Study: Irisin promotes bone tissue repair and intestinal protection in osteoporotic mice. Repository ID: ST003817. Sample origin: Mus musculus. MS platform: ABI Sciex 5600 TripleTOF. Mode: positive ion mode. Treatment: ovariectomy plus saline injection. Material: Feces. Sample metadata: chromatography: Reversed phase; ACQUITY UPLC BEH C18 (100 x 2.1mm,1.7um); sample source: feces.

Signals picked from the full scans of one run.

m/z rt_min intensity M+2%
185.045 1.98 1.9e6 -
151.087 1.98 1.8e6 -
208.170 1.98 1.4e6 -
277.191 1.98 1.3e6 -
291.146 1.98 1.0e6 -
236.096 1.98 9.8e5 -
171.113 1.98 9.5e5 -
309.145 1.98 8.6e5 -
508.251 1.98 6.7e5 -
132.081 1.98 6.2e5 -
134.097 1.98 6.0e5 -
261.099 1.98 5.9e5 -
246.145 2.00 4.7e6 -
213.124 2.00 2.3e6 -
280.119 2.00 2.0e6 -
247.112 2.00 1.7e6 -
195.113 2.00 1.4e6 -
217.105 2.00 1.3e6 -
234.124 2.00 1.2e6 -
202.108 2.00 1.2e6 -
87.081 2.00 1.1e6 -
338.172 2.00 9.9e5 -
223.144 2.00 9.7e5 -
242.102 2.00 9.6e5 -
330.166 2.00 9.5e5 -
242.187 2.00 8.8e5 -
411.177 2.00 7.9e5 -
312.156 2.00 7.3e5 -
179.129 2.00 6.6e5 -
167.034 2.00 6.0e5 -
260.161 2.01 3.5e6 -
226.108 2.01 3.1e6 -
195.123 2.01 3.0e6 -
368.121 2.01 2.1e6 -
252.073 2.01 1.5e6 -
464.225 2.01 1.5e6 -
193.142 2.01 9.3e5 -
159.055 2.01 8.7e5 -
342.203 2.01 7.8e5 -
150.049 2.01 7.7e5 -
